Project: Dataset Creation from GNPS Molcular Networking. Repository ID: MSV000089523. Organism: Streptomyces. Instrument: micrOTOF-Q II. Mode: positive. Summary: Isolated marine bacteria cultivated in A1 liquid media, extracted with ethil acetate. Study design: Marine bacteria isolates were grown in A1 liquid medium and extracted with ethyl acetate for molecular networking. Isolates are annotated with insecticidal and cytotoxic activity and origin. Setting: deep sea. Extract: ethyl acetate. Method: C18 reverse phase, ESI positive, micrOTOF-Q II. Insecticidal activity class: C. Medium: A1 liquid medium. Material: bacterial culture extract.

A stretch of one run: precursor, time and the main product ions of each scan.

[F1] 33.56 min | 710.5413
productMz: [100.111,117.083,127.108,133.084,269.234,279.220,291.289,299.356,304.211,311.309,316.168,331.220,339.321,343.301,367.260,371.247,383.369,395.359,412.277,414.238,464.388,469.362,506.339,568.446,648.597,664.346,664.439,665.538,666.510,667.491,671.421,692.594,693.547,707.509,708.537,710.536]
height: [61,51,45,60,70,56,54,44,58,78,49,65,60,48,69,98,44,67,69,48,49,59,55,48,59,70,58,59,88,51,46,74,67,49,167,999]

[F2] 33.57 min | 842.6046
productMz: [133.083,251.105,270.182,271.128,302.201,310.710,312.289,346.748,356.113,373.314,395.226,399.375,418.308,428.833,433.244,443.310,448.321,469.288,516.378,520.462,527.299,547.360,548.335,573.500,647.404,692.177,707.620,720.649,728.415,770.540,776.575,783.438,785.450,795.556,796.535,838.411]
height: [864,922,730,634,596,730,577,768,884,999,768,653,864,596,711,692,749,634,692,653,557,672,788,864,577,577,884,634,634,615,634,672,615,634,922,596]

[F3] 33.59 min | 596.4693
productMz: [109.104,134.138,279.181,281.140,290.179,303.158,313.311,314.301,327.206,327.333,328.210,343.301,354.233,355.210,357.343,358.200,412.250,433.330,450.664,454.374,462.329,471.717,519.312,537.369,547.884,551.452,552.442,553.433,562.354,577.454,579.468,580.486,581.411,593.540,594.585,596.474]
height: [67,52,61,48,63,63,135,48,338,103,66,48,43,46,123,45,53,55,44,88,40,68,45,80,46,546,147,44,65,67,141,115,48,41,163,999]

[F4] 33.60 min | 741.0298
productMz: [95.083,117.089,267.189,271.188,273.190,289.232,291.214,297.277,298.287,301.714,309.271,313.296,327.180,331.219,337.161,340.230,349.252,357.343,371.226,389.246,407.295,465.328,482.384,561.369,563.137,719.467,726.506,727.553,737.519,738.589,739.022,739.499,741.020]
height: [360,922,252,266,671,216,585,347,274,320,999,211,230,342,239,216,711,347,266,364,463,648,216,333,220,270,310,347,207,419,320,423,454]

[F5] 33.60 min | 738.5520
productMz: [103.056,110.057,111.118,117.087,271.712,272.194,291.210,297.273,301.289,302.216,302.694,309.266,313.200,320.230,339.132,349.247,361.216,367.270,371.240,391.213,407.287,440.326,442.319,487.320,505.320,513.480,523.384,631.697,654.396,675.388,735.528,736.151,736.543,738.562]
height: [290,290,238,456,305,269,456,259,280,259,259,290,264,280,269,352,342,254,269,228,295,233,274,383,259,238,233,248,233,238,404,238,336,999]

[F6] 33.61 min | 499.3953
productMz: [102.058,102.122,121.110,128.062,260.170,294.163,299.311,305.163,311.237,313.177,314.171,326.259,329.247,330.196,331.320,343.011,354.091,359.194,361.206,371.262,392.208,427.274,450.347,454.377,455.245,466.392,470.379,481.358,484.271,489.808,490.119,496.527,497.258,497.463,497.890,499.394]
height: [18,20,18,15,12,11,18,11,10,14,12,17,13,14,16,12,8,12,16,7,12,15,10,8,8,11,12,11,15,12,10,8,8,12,9,999]

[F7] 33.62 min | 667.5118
productMz: [117.093,118.088,272.184,273.188,279.206,289.243,291.210,305.763,311.288,312.301,331.201,339.323,347.281,349.262,371.234,372.261,389.256,400.218,429.287,430.291,445.286,447.286,483.355,487.322,505.342,536.371,563.372,564.371,621.451,622.417,623.473,651.527,653.516,664.477,665.558,667.509]
height: [139,68,66,121,73,66,131,66,384,76,122,111,77,135,95,106,175,97,157,66,68,237,89,102,109,75,257,76,256,80,71,106,75,94,142,999]

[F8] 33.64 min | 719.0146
productMz: [99.038,117.090,175.141,256.858,273.186,280.217,283.171,291.214,294.302,302.705,341.360,342.339,351.251,356.743,361.243,367.279,370.276,370.410,387.292,387.445,407.283,444.848,487.319,503.331,527.407,545.358,617.529,658.447,662.439,699.526,715.566,716.550,719.010]
height: [270,946,264,253,570,294,253,494,347,364,999,494,370,317,311,382,311,270,264,253,405,276,511,458,300,470,264,253,270,411,329,881,547]

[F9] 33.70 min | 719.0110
productMz: [117.090,119.093,272.192,283.300,291.213,292.214,298.338,309.279,315.144,323.197,341.234,341.341,345.300,366.288,371.231,386.375,386.781,389.245,393.285,402.322,407.293,411.353,429.293,465.340,487.313,503.306,505.330,516.462,661.463,663.449,684.426,705.489,716.543]
height: [335,189,232,442,339,328,164,225,168,185,168,417,214,264,185,175,193,339,171,171,164,285,203,335,218,410,193,218,242,164,164,278,999]

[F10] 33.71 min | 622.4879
productMz: [101.095,117.093,125.130,217.101,277.286,281.275,283.291,293.142,294.205,327.205,328.187,339.355,357.325,357.798,368.339,371.250,395.345,398.168,412.306,421.218,435.347,437.399,446.508,485.331,491.372,503.268,508.365,564.373,577.473,578.288,578.461,609.481,619.442,620.440,620.585,622.482]
height: [111,90,95,103,98,119,85,106,82,193,87,85,100,90,74,100,108,82,77,92,103,85,106,119,82,103,85,98,285,143,87,85,172,164,219,999]

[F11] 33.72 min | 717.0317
productMz: [105.067,117.099,258.240,271.198,273.184,278.195,283.304,291.210,291.753,298.159,299.145,302.208,302.702,309.273,320.747,327.313,349.264,357.773,369.367,399.377,408.297,424.311,429.281,466.367,487.336,505.352,523.371,531.339,546.377,550.359,699.528,714.567]
height: [397,999,551,360,690,404,375,808,352,375,338,419,360,815,433,345,639,477,426,426,375,492,367,338,522,624,558,338,580,375,602,720]

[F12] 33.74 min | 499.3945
productMz: [96.040,102.127,110.109,117.087,130.038,157.067,260.139,268.156,303.246,303.994,318.213,330.202,330.329,393.303,397.153,432.877,454.219,455.311,468.351,470.552,481.280,491.187,496.058,496.394,496.482,496.818,497.207,497.393,499.397]
height: [12,18,7,14,11,6,12,10,7,6,10,8,9,11,7,9,6,5,7,7,9,13,5,8,8,10,19,13,999]

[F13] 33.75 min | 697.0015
productMz: [101.052,117.090,273.184,279.703,289.184,290.170,291.209,297.731,302.207,309.277,311.295,312.302,353.238,357.774,369.375,371.235,373.328,389.238,408.312,412.369,415.814,427.372,429.298,447.279,466.315,487.323,493.266,543.345,621.410,637.841,656.492,679.479,681.646,683.528,694.588]
height: [161,460,178,144,127,133,271,172,152,313,999,158,186,133,130,189,152,215,150,166,144,166,164,147,135,150,147,124,141,150,164,226,192,308,169]

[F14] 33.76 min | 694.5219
productMz: [115.072,117.092,152.104,270.704,273.203,276.710,309.277,310.273,311.301,312.199,312.304,325.257,339.341,349.274,363.780,365.761,383.236,389.248,399.283,407.297,414.720,418.287,423.301,440.312,448.299,453.320,487.311,498.343,524.386,527.235,545.343,607.334,620.405,677.487,691.494,692.513]
height: [300,203,250,229,262,207,229,457,999,199,262,195,190,334,300,203,190,258,216,457,250,237,216,190,322,241,664,207,241,229,351,195,212,356,436,863]

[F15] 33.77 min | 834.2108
productMz: [101.063,281.054,285.015,286.007,288.164,297.086,299.052,299.217,303.016,324.108,352.254,355.070,356.079,357.067,359.062,360.138,361.009,371.102,372.097,373.102,375.336,395.210,399.290,415.835,429.085,431.075,445.119,446.126,447.134,448.326,466.572,500.321,520.138,526.866,590.426,831.592]
height: [83,85,225,104,96,74,310,134,85,74,85,149,128,261,83,79,100,999,610,128,89,119,79,79,87,123,400,128,168,77,81,100,111,87,77,106]

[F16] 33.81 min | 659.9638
productMz: [91.064,97.057,101.058,129.092,215.976,265.167,266.193,274.284,275.178,276.140,283.269,300.146,321.744,331.230,333.223,341.336,361.288,370.305,408.290,415.251,416.312,439.193,458.810,459.290,460.273,468.326,482.372,504.336,535.323,563.372,591.350,607.387,640.517,656.504,657.500]
height: [87,109,999,83,76,146,81,85,76,83,156,78,76,102,120,102,76,81,88,158,81,83,90,176,117,76,97,76,105,131,87,120,76,92,231]

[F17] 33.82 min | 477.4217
productMz: [52.996,108.058,157.089,158.098,189.160,265.915,273.214,277.192,283.265,284.268,288.004,291.142,295.210,297.246,304.082,311.279,356.346,372.246,388.284,390.206,415.231,418.328,425.390,426.305,427.413,433.306,435.288,439.143,441.378,448.365,448.526,460.422,462.344,475.027,475.370,477.423]
height: [66,170,186,77,120,105,132,186,999,151,89,128,132,151,128,105,155,151,132,77,112,128,132,116,112,128,97,105,112,124,81,85,116,74,515,283]

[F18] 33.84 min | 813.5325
productMz: [109.095,111.103,225.780,267.187,294.709,299.293,333.167,388.148,389.261,401.397,417.207,426.258,426.385,447.293,503.298,534.918,551.314,552.528,557.272,563.302,564.208,612.476,619.412,637.422,642.609,651.363,679.447,700.284,713.561,723.486,755.402,778.566,798.671,799.607,811.426]
height: [714,696,767,964,678,874,696,482,517,464,642,589,482,803,999,714,517,553,660,785,625,464,517,589,803,553,482,714,517,839,749,517,482,749,803]

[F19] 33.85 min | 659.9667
productMz: [101.055,102.061,103.063,111.130,117.078,120.099,254.138,258.177,262.710,272.173,275.178,309.214,324.225,327.202,331.226,333.234,371.220,373.222,383.130,389.237,406.248,409.271,429.282,449.309,460.278,489.294,507.355,523.251,563.362,607.390,640.509,641.482,651.451,657.493]
height: [999,124,43,41,62,42,44,83,45,46,61,53,52,65,37,62,80,47,96,36,36,52,59,51,61,36,40,39,46,73,130,91,45,147]

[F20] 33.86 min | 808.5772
productMz: [111.115,269.712,283.258,303.217,311.326,324.311,343.111,351.771,356.295,367.833,369.373,381.396,400.305,424.271,425.302,472.357,490.812,524.417,569.566,638.533,641.488,670.591,672.472,674.512,709.446,717.538,743.442,748.419,765.882,794.488,798.669,803.439,806.062,808.574]
height: [724,434,492,348,825,449,319,709,999,290,695,449,434,449,970,492,695,261,319,434,507,434,680,362,565,463,420,478,290,565,594,304,275,956]

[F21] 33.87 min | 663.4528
productMz: [101.055,131.881,258.181,273.161,283.258,287.196,287.700,309.716,311.300,327.072,335.764,342.355,373.241,385.167,393.437,439.215,440.227,465.326,477.259,482.367,493.323,495.269,523.375,541.398,546.351,564.217,606.451,607.385,607.576,627.328,660.491,660.621,661.477,663.461]
height: [368,90,85,80,368,76,143,85,440,90,87,88,76,87,72,80,83,85,108,131,104,113,94,117,90,78,81,417,76,80,74,118,682,999]

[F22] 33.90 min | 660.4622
productMz: [101.058,117.087,262.708,271.257,283.273,290.172,291.208,294.192,351.245,352.227,367.269,383.146,390.249,403.358,431.256,459.282,487.295,495.268,505.320,545.370,551.325,574.519,587.391,589.373,607.400,621.395,650.344,651.932,658.495]
height: [999,70,73,87,121,77,94,84,106,81,72,85,157,72,143,179,110,69,76,105,197,72,84,73,109,72,69,67,120]

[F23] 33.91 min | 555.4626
productMz: [102.118,111.084,123.106,130.154,133.082,210.925,279.246,283.176,298.336,299.357,301.277,312.282,313.202,318.223,340.291,356.229,369.342,371.222,385.344,428.331,483.445,495.046,507.100,509.372,513.405,515.037,525.385,534.356,535.380,539.393,547.365,552.422,552.628,553.442,553.647,555.460]
height: [14,18,16,43,21,13,14,25,23,21,12,18,13,13,20,18,14,30,12,16,17,16,19,11,13,13,12,11,18,12,12,32,197,39,36,999]

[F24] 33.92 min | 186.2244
productMz: [116.966,117.878,118.967,130.162,144.990]
height: [200,123,369,999,38]

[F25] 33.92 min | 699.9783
productMz: [115.084,117.092,118.093,130.163,273.186,291.212,302.216,309.277,312.295,331.211,360.266,371.239,386.785,429.269,447.300,448.291,503.304,603.397,621.444,622.405,661.448,679.545,683.533,684.571,696.588,697.498,697.629,699.972]
height: [163,331,142,241,437,173,163,305,256,179,153,236,145,181,168,248,158,290,189,160,140,277,370,171,160,223,494,999]

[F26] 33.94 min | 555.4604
productMz: [105.063,301.356,327.191,343.327,351.070,352.396,357.362,371.222,376.199,392.107,407.327,415.322,422.290,426.379,430.003,439.952,459.446,466.824,477.764,487.042,508.362,511.287,539.417,539.600,542.360,551.623,552.359,552.636,553.475,553.627,555.456]
height: [8,6,8,5,6,6,6,32,6,5,6,6,5,7,7,7,7,5,5,8,6,5,11,5,5,20,9,74,12,31,999]

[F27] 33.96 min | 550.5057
productMz: [283.173,283.295,296.327,298.345,299.352,311.296,312.289,341.339,533.478,534.465,547.559,548.358,548.508]
height: [63,111,129,999,200,153,43,123,54,42,41,42,135]

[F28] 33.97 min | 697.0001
productMz: [115.071,117.088,273.179,291.216,302.206,303.234,311.298,313.298,331.215,349.256,366.102,371.236,389.246,407.295,425.321,447.297,465.336,503.314,505.344,545.360,563.380,581.414,621.420,678.545,679.493,683.536,694.501,694.565,695.456]
height: [171,999,378,689,238,131,479,133,223,297,149,179,312,191,147,304,205,141,223,178,209,149,204,597,128,278,189,163,231]

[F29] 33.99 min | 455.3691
productMz: [105.062,107.102,124.111,129.061,214.844,271.209,275.124,282.782,300.192,306.217,311.156,344.083,373.054,380.990,397.158,407.359,417.306,422.148,423.236,424.355,425.460,437.386,450.914,452.094,452.925,453.288,453.495,455.369]
height: [19,25,8,11,16,17,13,14,21,25,15,8,6,16,21,17,15,20,16,16,14,18,6,8,7,17,15,999]

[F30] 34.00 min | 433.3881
productMz: [102.051,110.114,116.076,128.036,130.059,144.951,283.265,283.971,284.273,353.315,355.351,358.203,371.177,399.254,402.302,414.376,419.371,431.167,431.252,431.371]
height: [197,207,33,186,191,55,999,93,377,136,191,142,207,147,229,207,246,257,186,169]

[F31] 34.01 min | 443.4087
productMz: [102.125,117.087,257.207,300.290,301.882,303.121,328.184,333.121,347.241,348.419,369.417,382.760,385.117,392.287,395.000,401.194,410.300,411.315,411.703,416.376,423.366,424.355,425.393,426.393,428.366,440.859,440.954,441.344]
height: [385,252,318,318,81,207,296,274,274,104,59,170,237,895,111,266,999,333,133,111,118,526,244,326,259,215,229,562]

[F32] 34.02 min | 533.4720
productMz: [95.088,109.097,130.158,252.150,272.159,306.138,307.233,308.242,311.298,312.185,314.211,324.314,345.150,347.320,365.318,413.836,424.191,436.305,443.276,459.289,467.398,482.390,488.325,489.225,504.300,513.386,514.466,515.517,516.367,517.514,519.408,523.302,530.343,530.565,531.382,533.477]
height: [138,190,107,111,201,91,95,182,174,130,118,166,166,122,103,190,99,170,162,154,126,111,170,190,130,154,122,190,107,142,166,115,253,154,999,624]

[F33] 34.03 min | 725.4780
productMz: [117.083,130.155,154.094,293.980,306.742,327.079,339.249,343.314,351.284,355.343,365.323,369.369,385.370,392.289,397.243,424.235,489.329,495.253,509.822,603.422,604.468,664.428,673.431,685.446,686.441,692.439,698.490,709.542,711.589,721.526,722.356,722.605,722.960,723.475,723.590,725.480]
height: [25,34,29,25,23,23,26,34,26,24,27,32,22,24,30,24,29,25,27,24,25,23,22,97,28,30,22,33,36,28,22,33,26,48,70,999]

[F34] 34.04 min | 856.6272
productMz: [97.100,109.101,117.088,272.142,279.141,291.215,301.225,314.248,334.347,360.735,368.743,387.233,389.248,403.274,448.303,479.278,488.288,576.380,621.392,653.421,721.620,769.469,807.214,810.973,811.598,824.521]
height: [516,483,725,725,564,322,999,774,886,709,774,467,435,306,483,628,483,370,467,338,387,500,725,322,580,516]

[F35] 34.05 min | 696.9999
productMz: [97.059,117.094,291.217,302.700,309.271,311.297,331.229,349.261,369.382,371.234,389.248,407.301,429.273,445.269,447.292,487.310,545.405,621.423,622.425,678.534,679.486,683.533,695.428,697.000]
height: [147,763,696,220,196,999,207,428,147,220,287,300,230,219,300,200,198,170,156,285,337,200,300,330]

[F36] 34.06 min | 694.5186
productMz: [115.073,117.094,273.185,291.215,291.712,293.221,302.203,311.286,331.208,349.260,350.257,369.364,371.227,389.261,407.300,429.300,465.343,487.327,505.326,523.382,545.360,561.373,563.379,603.418,604.406,621.418,678.531,679.484,692.596]
height: [455,580,389,999,194,263,231,565,274,370,242,229,258,208,786,258,288,590,354,220,258,190,283,304,295,226,398,213,197]

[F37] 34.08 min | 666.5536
productMz: [101.054,103.033,115.072,117.089,145.121,270.026,270.248,271.185,289.235,290.240,295.224,311.298,312.296,349.256,361.289,361.394,369.257,377.324,391.354,411.291,413.293,417.231,433.348,445.312,505.396,506.426,524.505,552.328,606.496,613.305,649.536,651.494,662.450,663.452,664.454,664.676]
height: [95,93,255,115,700,98,100,91,747,151,146,999,282,108,240,87,91,98,91,127,89,93,104,85,208,106,95,106,87,117,384,102,93,138,354,123]

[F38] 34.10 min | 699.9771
productMz: [117.100,273.180,302.212,311.298,313.197,313.308,331.219,371.239,389.247,447.295,448.308,540.443,545.369,563.366,564.379,621.424,677.431,679.463,683.524,684.560,685.571,696.637,697.000,697.660,698.041,699.971]
height: [70,114,90,85,101,78,127,91,109,106,126,83,88,98,82,95,72,81,204,75,84,122,69,142,103,999]

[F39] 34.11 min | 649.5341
productMz: [111.069,186.119,269.238,270.248,283.262,307.265,310.329,311.303,318.192,331.170,350.692,361.318,369.376,393.219,411.371,413.371,414.377,423.305,430.309,435.282,447.290,447.379,463.333,483.420,489.329,498.243,546.372,547.370,573.410,586.521,617.483,621.378,629.296,631.463,646.488,647.481]
height: [85,113,113,88,105,88,83,80,120,113,93,103,148,80,88,78,118,120,90,83,80,78,80,100,98,85,88,80,78,100,78,118,83,115,854,999]

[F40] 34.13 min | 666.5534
productMz: [131.078,145.122,146.124,227.026,250.129,289.233,290.240,295.182,296.169,308.255,311.297,312.296,320.187,326.316,329.232,331.222,331.366,347.203,361.303,430.225,433.339,445.296,448.340,453.377,478.286,505.413,563.366,577.496,596.469,632.497,649.525,650.537,651.549,663.676,664.473,664.651]
height: [23,999,30,46,28,615,159,41,25,47,175,77,23,33,22,35,22,27,134,27,59,25,25,31,35,62,24,25,30,23,175,91,46,27,99,55]
